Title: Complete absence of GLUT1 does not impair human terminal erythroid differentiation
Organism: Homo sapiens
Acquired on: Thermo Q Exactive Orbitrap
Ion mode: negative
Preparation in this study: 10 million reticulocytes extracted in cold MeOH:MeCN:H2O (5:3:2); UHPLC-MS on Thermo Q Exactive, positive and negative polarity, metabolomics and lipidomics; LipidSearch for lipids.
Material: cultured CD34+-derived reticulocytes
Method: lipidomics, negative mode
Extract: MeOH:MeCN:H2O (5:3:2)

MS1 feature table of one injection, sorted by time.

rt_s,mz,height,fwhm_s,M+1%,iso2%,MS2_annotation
102,339.1195,6.2e5,5,17,-,
102,525.2491,3.8e5,6,33,8,
103,393.2282,1.9e6,3,22,17,C22H33O6-
103,401.3016,1.9e6,3,22,-,
103,235.9733,1.5e6,117,-,-,
103,217.0025,1.4e6,123,-,-,
103,141.0157,6.3e5,71,-,-,
103,236.9710,4.3e5,104,4,14,
103,143.1066,4.2e5,63,-,-,
105,351.2177,3.9e5,2,24,-,
106,293.1759,6.5e5,3,18,-,C17H25O4-
108,307.1586,4.7e5,2,16,9,
110,265.1478,1.4e7,2,13,4,
111,377.2333,2.3e5,2,25,-,
112,297.1529,2.1e6,3,17,5,
112,185.1539,6.9e5,9,13,-,
115,295.2278,4.6e5,3,20,-,
116,313.0786,5.9e5,3,-,-,
116,297.0472,3.4e5,3,-,-,
117,309.1742,6.8e6,2,15,1,
117,269.2123,4.2e5,18,-,-,
118,233.1544,6.3e5,2,18,-,
120,353.2003,4.2e6,2,18,4,
120,311.1687,6.3e6,3,19,4,
120,198.9036,2.3e5,34,-,-,
121,397.2264,2.4e6,2,19,4,
121,243.8991,1.0e6,36,-,-,
121,244.8970,4.3e5,34,-,-,
121,245.8946,3.9e5,37,-,-,
121,441.2527,1.3e6,2,21,-,
121,485.2790,6.6e5,2,23,-,
121,529.3051,3.7e5,2,-,-,
121,544.2682,3.2e5,2,29,-,
121,619.2891,2.2e5,4,30,-,
121,573.3315,2.1e5,2,-,-,
123,376.2259,5.0e5,11,22,-,
124,429.3333,8.8e5,3,24,-,
125,507.2727,9.7e5,3,24,4,
125,531.2729,7.0e5,4,28,-,LPG 20:4; C26H45O9P [M-H]-
125,421.2267,2.2e5,3,-,-,
125,199.1697,3.6e6,3,14,1,
126,329.1610,1.2e6,2,17,6,
126,273.1349,8.2e5,2,9,6,
126,389.1823,2.6e5,2,21,-,
127,293.1793,6.2e6,2,15,4,
128,325.1843,6.7e6,3,20,4,
128,271.2280,2.6e5,4,20,-,
130,533.2887,6.6e5,4,31,5,
130,666.0602,3.5e5,5,43,13,
132,279.2330,4.9e5,3,19,-,
132,450.2627,2.2e5,4,27,-,
133,378.2415,3.2e6,8,21,2,
133,337.2056,2.5e6,2,18,-,
133,621.3048,4.4e5,3,31,7,LPI 20:3; C29H51O12P [M-H]-
133,602.3476,3.3e5,2,31,-,
133,225.1856,2.2e5,5,15,-,
133,165.0399,4.6e5,3,-,-,
133,149.0085,3.2e5,3,-,-,
134,509.2884,7.9e5,5,27,5,
134,539.3379,7.3e5,2,33,3,
135,500.2785,2.9e6,4,28,5,
135,381.2316,1.5e6,2,21,4,
135,339.1998,4.2e6,3,21,4,
135,425.2579,7.9e5,3,20,-,
135,297.2435,5.9e5,8,19,-,
135,559.3043,3.3e5,4,26,-,
136,578.3465,1.5e6,3,34,7,
136,213.1855,7.9e5,8,13,-,
136,469.2840,3.9e5,2,24,-,
136,524.3358,2.5e5,5,-,-,
138,476.2784,2.6e5,3,23,-,
138,205.1591,6.8e6,2,15,1,
138,599.3592,2.2e6,2,37,9,
138,662.3550,9.6e5,2,36,10,
138,526.2939,2.1e5,4,31,-,
139,380.2573,5.3e5,11,20,-,
139,347.2592,3.5e5,2,27,-,
141,321.2106,5.1e5,3,17,-,
141,457.3649,3.9e5,2,29,-,
142,464.2781,8.6e5,3,25,-,LPE 17:1; C22H44NO7P [M-H]-
142,604.3623,2.6e5,3,30,-,
142,554.3462,1.4e7,3,30,6,
142,480.3093,1.3e6,3,26,-,
142,281.2485,5.6e5,4,22,-,
142,684.4095,2.8e5,3,-,-,
142,557.3205,2.3e5,3,33,-,
142,636.3498,2.1e5,3,24,-,
143,239.2013,2.2e5,4,17,-,
143,299.2590,4.3e5,3,18,-,
143,640.3468,2.2e5,3,34,-,
144,599.3201,1.1e7,2,30,7,LPI 18:0; C27H53O12P [M-H]-
144,524.2991,2.4e6,2,27,5,
144,158.9744,9.0e5,13,-,-,
144,654.3625,7.9e5,2,34,-,
144,299.2015,7.5e5,3,22,-,
144,538.3150,3.0e5,3,27,-,
144,582.3413,2.8e5,3,28,-,
144,473.2824,4.3e6,3,31,6,
144,452.2782,1.4e6,3,23,-,LPE 16:0; C21H44NO7P [M-H]-
144,622.3362,8.5e5,3,34,7,
144,502.2940,3.9e5,5,29,-,
145,227.2012,5.6e6,3,15,1,
145,580.3620,3.2e6,4,31,6,C28H55NO9P-
145,393.3011,2.6e5,3,-,-,
146,277.2172,2.5e5,3,20,-,
146,506.3246,2.4e5,4,31,-,
146,736.4209,2.3e5,2,41,13,
146,538.3514,1.8e6,3,29,-,
146,528.3095,8.4e5,4,30,6,LPE 22:4; C27H48NO7P [M-H]-
146,511.3040,2.4e5,5,28,-,
146,464.3141,2.1e5,3,22,-,
147,478.2939,1.1e6,5,25,4,
147,407.3166,2.9e5,3,30,-,
147,524.3513,2.1e5,3,36,-,
147,441.1953,1.3e6,3,29,8,
147,522.2016,8.7e5,3,35,12,
147,740.4725,4.9e5,3,43,-,
147,459.2061,2.2e5,3,35,-,
148,540.3674,8.3e5,3,30,5,
148,395.2438,6.1e5,3,24,-,
148,734.4125,4.3e5,3,43,-,
148,1121.6448,3.1e5,3,65,26,
148,671.4167,2.2e5,6,44,-,
149,568.3620,1.3e6,5,30,6,
150,327.2331,3.9e5,2,26,-,
150,489.2778,2.3e5,2,29,-,
150,253.2171,2.2e6,4,17,1,
150,158.9744,9.2e5,4,-,-,
150,436.2833,6.6e5,2,23,-,
150,438.2994,2.7e5,2,22,-,
150,638.4041,2.5e5,2,31,-,
151,566.3830,4.8e5,3,31,6,
151,552.3674,2.1e5,4,30,-,
152,635.4796,3.8e5,2,41,9,
152,698.4755,3.8e5,2,49,12,
152,692.4511,4.2e5,2,37,11,
152,708.4462,3.3e5,3,40,11,
152,283.2642,1.8e6,3,20,2,
152,385.3072,3.6e5,2,22,-,
152,294.1348,3.3e5,3,20,-,
152,486.3802,2.5e5,2,30,-,
153,303.2329,4.4e6,3,22,2,
153,462.2991,6.9e5,4,26,-,
154,241.2170,3.1e6,3,17,1,
154,727.4429,4.4e5,3,49,-,
154,606.3775,2.4e5,3,-,-,
155,279.2328,1.1e7,4,20,2,
155,559.3460,1.4e6,3,33,-,
155,653.4060,1.4e6,4,42,-,
155,640.3523,1.2e6,3,40,10,
155,530.3250,7.8e5,4,32,-,
155,561.3796,4.2e5,4,42,-,
155,661.3885,3.4e5,3,-,-,
155,485.3961,3.2e5,3,-,-,
155,341.2695,2.9e5,4,22,-,
156,582.3774,5.2e7,3,31,7,
156,508.3397,4.5e6,3,26,5,C25H51NO7P-
156,866.5764,2.9e6,3,49,15,
156,577.3567,1.2e6,3,-,-,
156,1105.7413,1.1e6,4,-,-,
156,585.3520,8.2e5,3,25,-,
156,664.3804,6.2e5,3,36,-,
156,568.3618,5.2e5,3,36,10,
156,437.3271,2.9e5,3,20,-,
156,558.3341,2.7e5,3,-,-,
157,655.4214,3.1e7,3,43,11,
157,718.4171,8.3e6,3,43,11,
157,739.4539,2.2e6,3,41,10,
157,691.3982,1.6e6,4,45,35,
157,815.4045,4.9e5,3,56,-,
157,610.3722,4.7e5,2,30,-,
157,715.4432,4.3e5,2,49,-,
157,677.4027,2.2e5,2,-,-,
157,507.3477,3.9e6,3,-,-,
157,480.3094,2.8e6,3,25,5,
157,306.1346,4.7e5,3,21,-,
157,578.3453,4.1e5,2,41,-,
157,329.2486,3.6e5,3,31,-,
157,434.3182,2.4e5,2,-,-,
158,267.2329,1.1e6,4,19,-,
159,481.3323,5.0e5,3,34,-,
159,892.5920,3.5e5,8,52,-,
159,768.5036,2.5e5,3,47,-,
160,239.0230,2.3e5,2,-,-,
160,305.2485,1.5e6,4,21,3,
160,846.5502,3.5e5,5,57,-,
160,850.5805,2.3e5,4,47,-,
160,389.2907,1.1e6,3,25,-,
160,566.3826,4.3e5,4,33,-,
160,585.5092,3.6e5,2,-,-,
160,429.1074,3.4e5,3,32,22,
160,255.6577,3.2e5,3,-,-,
160,244.8969,2.7e5,18,-,-,
160,254.8050,2.4e5,3,-,-,
160,880.5923,2.2e5,4,55,16,
161,255.2326,1.4e8,3,18,1,
161,337.2360,2.1e6,3,21,-,
161,158.9744,1.6e6,16,-,-,
161,568.3983,1.5e6,3,32,-,
161,533.4549,4.8e5,2,-,-,
161,270.1680,3.7e5,3,-,-,
161,594.3774,3.5e5,2,31,-,
161,340.2103,2.9e5,3,-,-,
161,585.5287,2.6e5,3,41,-,
162,596.3935,3.9e5,5,38,-,
162,591.3900,2.8e5,3,40,-,
162,465.3041,1.2e7,2,31,4,
162,562.3513,3.4e5,3,30,-,
163,736.4774,2.5e5,4,44,12,
164,464.3144,7.5e6,2,21,50,
164,466.3297,8.4e5,2,27,-,
164,936.6187,4.0e5,6,55,17,
164,281.2485,1.7e7,3,20,2,
164,363.2518,2.3e5,3,22,-,
164,477.3582,2.1e5,3,33,-,
165,331.2643,9.3e5,3,25,-,
165,479.3201,3.1e5,2,28,9,
165,711.4480,3.6e5,2,47,-,
166,894.6081,3.2e6,3,51,15,
166,479.3742,1.5e6,3,33,6,
166,413.3385,3.4e5,2,21,-,
166,652.4200,3.7e5,3,39,-,
168,576.3673,7.5e5,2,34,-,PE 24:1; C29H56NO8P [M-H]-
168,269.2486,4.7e6,3,19,2,
168,369.3010,3.7e5,4,27,-,
168,307.2644,3.7e5,3,23,-,
168,515.2142,3.3e5,2,38,-,
169,848.5663,1.7e6,4,48,15,
169,493.3359,2.5e5,3,37,-,
170,313.0786,3.2e5,3,-,-,
170,381.2287,1.4e6,2,26,5,
170,874.5821,6.9e5,5,58,-,
170,441.2498,4.9e5,2,34,-,
171,846.5509,4.6e5,4,52,-,
171,923.5061,2.9e5,2,-,-,
171,477.3586,6.9e5,2,35,-,
173,158.9744,2.2e6,6,4,4,
173,146.9648,8.0e5,7,-,-,
173,859.5372,7.2e5,3,57,16,
173,141.0157,4.9e5,13,-,-,
173,922.5332,4.4e5,2,56,-,
173,159.9745,2.7e5,31,10,-,
173,417.3222,2.0e6,3,24,5,
173,243.8991,1.3e6,20,-,-,
173,333.2800,1.0e6,3,23,-,
173,590.3827,5.9e5,3,36,-,
174,283.2640,1.3e8,3,20,2,
174,365.2671,2.4e6,3,22,-,
174,613.5598,7.3e5,3,51,10,
174,567.5357,7.0e5,2,32,-,
174,589.5177,6.2e5,2,-,-,C36H70NaO4-
174,680.4512,5.7e5,3,38,11,
174,368.2416,5.4e5,3,-,-,
174,201.9267,5.3e5,3,-,-,
174,641.5727,5.1e5,3,45,-,
174,245.8945,4.7e5,21,-,-,
174,862.5820,3.0e5,8,51,-,
174,383.3167,2.9e5,5,28,-,
174,918.6081,2.9e5,8,57,-,
175,826.5247,3.4e5,8,47,-,
175,706.4669,2.4e5,3,51,-,
175,573.4163,2.1e5,2,40,-,
176,802.5238,2.2e5,4,44,-,
176,141.0157,4.6e5,21,-,-,
176,309.2800,4.4e5,4,22,-,
176,925.5219,3.1e5,2,45,-,
178,876.5975,4.1e6,5,51,16,C44H84NO10P [M+CH3COO]-
178,571.2406,2.9e5,2,44,-,
178,187.0968,1.3e6,3,10,-,
178,158.9744,1.3e6,4,-,-,
178,802.5601,2.8e5,6,45,17,
178,511.2737,2.3e5,3,-,-,
178,251.0595,2.1e5,5,-,-,
179,655.4220,8.7e5,3,42,11,
179,994.5903,6.1e5,3,62,23,
179,165.0399,5.6e5,3,-,-,
179,397.3323,5.1e5,4,27,-,
179,571.4368,4.8e5,3,40,-,
179,694.4670,4.5e5,3,41,-,
179,149.0084,3.0e5,4,-,-,
179,931.5950,2.6e5,3,66,17,
179,1091.5775,2.3e5,3,69,32,
179,874.5821,1.0e6,4,51,-,
179,633.4378,4.0e5,4,45,-,
180,832.5713,4.1e6,6,51,25,
180,297.2799,7.2e5,4,18,-,
180,780.5190,2.4e5,5,49,-,
181,817.5036,5.2e5,3,52,-,
181,705.5194,4.2e5,3,42,-,C37H74N2O8P-
181,816.5764,3.4e5,6,52,-,
181,830.5560,1.7e6,6,50,-,
181,793.5032,5.9e5,4,51,-,
182,158.9744,1.3e6,3,-,-,
182,730.5034,4.1e5,3,43,-,
182,902.6133,2.1e5,7,53,-,
182,708.4826,2.0e6,2,41,9,PC 26:0; C34H68NO8P [M+CH3COO]-
182,485.3638,2.2e5,2,31,-,
183,830.4986,1.4e6,3,49,-,C46H74NO10P [M-H]-
183,571.4370,6.3e5,3,42,9,
183,987.6207,4.6e5,2,62,23,
183,731.5352,4.6e5,4,33,-,
183,835.5894,4.0e5,7,-,-,
183,846.5869,3.4e5,7,51,23,
183,623.3083,2.9e5,2,53,21,
183,615.4633,2.3e5,3,42,-,
184,806.4986,5.7e5,4,52,-,C44H74NO10P [M-H]-
184,843.5187,2.5e5,5,56,-,
184,411.3481,2.2e5,6,28,-,
184,819.5190,7.9e5,4,51,-,
184,913.5844,5.4e5,3,57,-,
184,515.2141,4.8e5,3,40,-,
184,856.5714,4.5e5,8,46,-,
185,311.2956,2.8e6,3,22,-,
185,860.6024,2.6e6,5,49,-,
185,769.5029,9.9e5,3,48,-,PG 36:4; C42H75O10P [M-H]-
185,557.4693,4.6e5,3,-,-,
185,719.5351,4.2e5,3,42,-,
185,585.4527,3.6e5,4,37,-,
185,620.4647,3.2e5,3,40,-,
185,635.4531,3.0e5,3,47,-,
186,915.5994,1.5e7,3,62,21,
186,978.5949,4.0e6,3,62,21,
186,832.5137,1.2e6,4,63,-,
186,951.5762,1.2e6,3,64,-,
186,975.6208,1.1e6,3,60,-,
186,795.5188,1.1e6,5,-,-,
186,858.5866,9.3e5,6,53,-,
186,999.6319,4.8e5,3,-,-,
186,845.5344,4.4e5,5,56,-,
186,777.5766,3.6e5,4,50,-,
186,1075.5821,3.5e5,2,81,-,
186,954.5785,2.7e5,2,-,-,
186,754.5035,2.2e5,9,41,-,
187,782.4979,6.4e5,3,42,-,
187,821.5341,6.2e5,6,-,-,PG 40:6; C46H79O10P [M-H]-
187,857.5188,5.9e5,3,-,-,
187,337.3113,2.6e5,3,-,-,
187,499.3793,2.2e6,2,35,-,
187,862.6135,5.5e5,7,37,-,
188,858.5275,7.2e5,4,65,-,
188,797.5332,8.2e5,8,-,-,PG 38:4; C44H79O10P [M-H]-
188,883.5347,6.6e5,4,58,-,
188,425.3637,4.0e5,3,28,-,
188,745.5029,3.9e5,3,54,-,
189,733.5505,1.2e7,2,44,11,
189,808.5137,9.4e6,4,49,-,C44H75NO10P-
189,771.5184,1.0e6,7,49,-,
189,659.5119,7.7e5,3,39,18,
189,736.5248,7.0e5,3,40,-,
189,709.5062,2.9e5,2,35,39,
189,815.5540,2.8e5,2,36,-,
189,782.5344,2.2e5,14,-,-,
190,564.3443,1.2e6,3,37,-,
190,847.5500,4.0e5,5,57,-,
190,796.5140,2.5e6,3,-,-,
190,784.5141,9.0e5,5,46,-,
190,325.3111,4.3e5,4,24,-,
190,745.5507,3.6e5,7,47,-,
190,758.4984,3.2e5,5,-,-,
190,771.5757,2.6e5,3,49,-,
191,759.5659,1.4e7,4,46,-,
191,762.5396,1.0e6,3,46,-,
191,685.5271,8.3e5,4,41,-,
191,823.5506,5.9e5,6,-,-,PG 40:5; C46H81O10P [M-H]-
191,735.5217,4.4e5,3,-,-,
191,822.5347,4.0e5,9,-,-,
191,841.5693,3.9e5,3,-,-,
191,762.5752,3.0e5,3,-,-,
191,599.4684,2.5e5,3,-,-,
192,834.5291,3.9e6,4,49,-,
192,860.5446,3.5e6,3,53,-,C48H80NO10P [M-H]-
192,223.0277,2.3e6,4,-,-,
192,513.3945,1.3e6,3,31,-,
192,239.0592,1.3e6,4,-,-,
192,747.5191,1.2e6,3,46,10,
192,760.5161,6.8e5,4,53,-,
192,798.5350,6.7e5,7,-,-,
192,446.3757,5.0e5,2,-,-,
192,445.3685,5.0e5,3,-,-,
192,736.5684,3.8e5,2,17,-,
192,224.0270,3.0e5,4,-,-,
192,695.4651,2.9e5,5,43,-,
192,1286.7563,2.7e5,4,73,-,
192,225.0245,2.2e5,4,-,-,
192,439.3790,2.1e5,4,39,-,
193,885.5497,1.3e7,3,56,-,
193,747.5659,8.0e6,4,43,11,
193,585.4999,9.1e5,2,37,-,
193,655.4217,8.0e5,3,49,-,
193,910.4550,7.0e5,3,56,24,
193,799.5503,6.0e5,5,56,15,
193,1223.7602,5.5e5,3,91,-,
193,971.6242,5.5e5,3,-,-,
193,1499.0814,4.6e5,2,-,-,
193,673.5261,4.4e5,4,47,-,
193,750.5396,3.3e5,4,52,-,
193,849.5650,2.2e5,5,-,-,
193,810.5289,1.1e8,4,50,14,
193,409.3109,1.4e7,3,30,5,
193,786.5294,6.0e6,3,45,21,PS 36:2; C42H78NO10P [M-H]-
